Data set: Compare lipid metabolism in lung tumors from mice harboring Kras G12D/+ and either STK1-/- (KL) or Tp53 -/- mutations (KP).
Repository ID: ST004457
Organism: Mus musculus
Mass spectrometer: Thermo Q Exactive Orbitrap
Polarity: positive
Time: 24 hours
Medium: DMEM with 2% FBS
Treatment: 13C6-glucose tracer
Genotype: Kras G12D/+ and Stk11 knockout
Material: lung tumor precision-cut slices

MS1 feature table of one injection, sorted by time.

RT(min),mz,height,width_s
10.80,1582.039,1.8e6,5
10.80,737.582,1.6e6,5
10.80,826.590,1.4e6,6
10.80,806.565,1.3e6,10
10.80,783.606,1.0e6,6
10.80,1456.008,1.0e6,4
10.80,710.533,1.0e6,5
10.81,588.546,6.1e6,7
10.81,1559.050,4.0e6,6
10.81,1502.052,2.3e6,6
10.81,787.521,2.2e6,13
10.81,585.536,1.9e6,7
10.81,568.535,1.8e6,5
10.81,1572.045,1.3e6,5
10.81,826.558,1.2e6,7
10.81,583.529,1.1e6,7
10.81,687.543,1.0e6,7
10.81,803.592,9.9e5,6
10.81,1508.073,9.7e5,6
10.81,802.591,9.6e5,9
10.81,1558.078,9.2e5,4
10.81,753.536,9.5e6,8
10.81,926.574,4.8e6,7
10.81,592.560,3.4e6,8
10.81,1548.045,3.2e6,6
10.81,584.532,2.9e6,8
10.81,735.574,1.4e6,8
10.81,753.506,1.2e6,6
10.81,1514.057,1.1e6,6
10.81,1541.071,1.0e6,5
10.82,1511.051,6.8e6,6
10.82,777.536,5.3e6,8
10.82,725.542,5.1e6,6
10.82,795.565,3.6e6,8
10.82,769.559,1.7e6,8
10.82,1546.037,1.5e6,7
10.82,762.566,1.1e6,8
10.82,733.569,1.1e6,5
10.83,722.532,1.0e7,6
10.83,1500.046,5.2e6,6
10.83,1524.046,3.9e6,6
10.83,1535.051,3.8e6,5
10.83,780.596,2.5e6,8
10.83,1609.057,2.3e6,8
10.83,1473.014,1.8e6,6
10.83,776.583,1.3e6,6
10.83,1531.020,1.3e6,8
10.83,804.596,1.3e6,7
10.83,1506.065,1.1e6,5
10.83,785.472,1.0e6,8
10.84,1449.015,2.5e6,5
10.84,763.570,1.9e6,6
10.84,1656.054,1.7e6,9
10.84,582.526,1.5e6,9
10.84,729.504,1.4e6,4
10.84,1517.071,1.1e6,6
10.84,1503.055,9.6e5,6
10.85,794.562,1.0e7,8
10.85,760.511,6.3e6,15
10.85,784.609,1.9e6,6
10.85,792.555,1.8e6,7
10.85,800.581,1.8e6,9
10.85,761.563,1.2e6,7
10.86,878.574,1.1e7,10
10.86,861.548,8.2e6,11
10.86,1632.054,3.7e6,8
10.86,778.589,2.0e6,7
10.86,1507.021,9.5e5,6
10.86,1649.083,9.3e5,5
10.87,769.498,6.2e6,9
10.87,798.563,3.8e6,6
10.87,793.498,2.2e6,7
10.88,1540.007,1.2e6,5
10.88,905.584,4.5e6,8
10.88,1243.751,1.2e6,6
10.89,794.502,1.1e6,8
10.90,750.564,5.2e6,5
10.90,612.592,3.8e6,9
10.90,888.558,3.7e6,7
10.90,510.487,3.6e6,5
10.90,611.475,1.6e6,4
10.90,928.832,1.6e6,8
10.90,706.537,1.1e6,25
10.90,725.559,1.1e6,5
10.90,870.754,1.0e6,8
10.90,910.578,9.2e5,7
10.91,690.506,6.8e6,9
10.91,899.773,3.0e6,9
10.91,862.624,2.3e6,6
10.91,538.482,2.1e6,7
10.91,916.600,2.1e6,5
10.91,772.548,1.5e6,5
10.91,693.516,1.4e6,9
10.91,785.542,1.4e6,5
10.91,844.614,9.8e5,6
10.92,1244.784,2.5e6,6
10.92,734.569,1.8e6,36
10.92,652.528,1.2e6,5
10.93,821.532,4.4e6,5
10.93,892.600,4.1e6,5
10.93,896.769,3.3e6,9
10.93,735.516,2.8e6,5
10.93,864.558,2.5e6,6
10.93,923.779,2.3e6,8
10.93,1209.746,1.7e6,6
10.93,931.841,1.4e6,8
10.93,1249.738,1.4e6,5
10.93,566.418,1.2e6,6
10.93,829.768,1.0e6,7
10.94,568.534,8.3e6,5
10.94,752.543,5.1e6,5
10.94,800.521,3.5e6,5
10.94,757.574,2.8e6,5
10.94,566.513,2.0e6,5
10.94,796.548,6.3e6,5
10.94,691.510,2.6e6,9
10.94,685.576,1.4e6,4
10.94,920.769,1.3e6,8
10.94,929.835,1.1e6,7
10.95,628.528,1.0e7,10
10.95,714.505,5.9e6,5
10.95,820.578,5.1e6,5
10.95,713.510,4.6e6,4
10.95,1546.055,3.9e6,4
10.95,1570.056,3.8e6,4
10.95,634.480,3.4e6,5
10.95,1024.677,2.4e6,5
10.95,819.514,2.4e6,5
10.95,715.550,1.7e6,5
10.95,822.744,1.7e6,7
10.95,731.519,1.5e6,4
10.95,683.569,1.1e6,4
10.95,681.563,1.0e6,3
10.95,637.490,9.9e5,5
10.95,835.788,9.8e5,8
10.96,776.522,3.8e6,6
10.96,749.532,3.3e6,4
10.96,796.578,3.2e6,5
10.96,803.552,2.3e6,4
10.96,779.551,1.5e6,4
10.96,824.578,1.2e6,5
10.97,730.527,3.6e6,13
10.97,928.590,1.9e6,6
10.97,705.553,1.6e6,5
10.97,911.564,1.0e6,7
10.98,1475.030,3.4e6,5
10.98,637.518,1.5e6,5
10.98,914.574,1.4e6,5
10.99,1451.031,6.9e6,4
10.99,1425.016,2.3e6,5
10.99,834.527,2.1e6,8
10.99,1642.077,1.7e6,4
10.99,751.557,1.7e6,5
10.99,1666.075,9.2e5,4
11.00,810.528,4.4e6,12
11.00,783.547,2.2e6,6
11.00,1738.099,1.3e6,3
11.01,613.518,3.4e6,9
11.01,651.534,2.7e6,9
11.01,1548.059,2.0e6,6
11.01,891.534,1.7e6,4
11.01,1457.051,1.1e6,3
11.01,700.487,6.7e6,5
11.01,890.574,2.0e6,4
11.01,1714.101,9.8e5,3
11.02,561.523,1.7e6,4
11.02,873.546,1.3e6,4
11.02,1524.053,1.2e6,4
11.02,1463.061,9.7e5,7
11.02,1430.023,9.5e5,4
11.03,862.579,3.1e6,6
11.03,1592.063,1.9e6,4
11.04,855.652,6.1e6,5
11.04,755.531,2.6e6,8
11.04,1406.027,1.9e6,6
11.04,745.590,1.2e6,5
11.05,565.550,8.2e6,6
11.05,745.498,3.8e6,6
11.05,770.643,2.2e6,5
11.05,1568.062,2.0e6,5
11.05,582.607,2.0e6,6
11.05,748.569,2.0e6,5
11.05,743.584,1.8e6,5
11.05,759.606,1.8e6,5
11.05,1425.096,1.4e6,3
11.05,867.535,1.0e6,5
11.05,763.620,1.0e6,6
11.06,576.587,8.7e6,6
11.06,563.543,8.3e6,6
11.06,729.537,7.8e6,4
11.06,560.533,7.4e6,5
11.06,572.573,6.4e6,5
11.06,561.536,6.3e6,5
11.06,1407.035,4.8e6,5
11.06,573.577,4.1e6,6
11.06,754.589,3.5e6,6
11.06,760.610,3.4e6,6
11.06,820.548,3.1e6,5
11.06,766.630,2.7e6,5
11.06,739.571,2.6e6,5
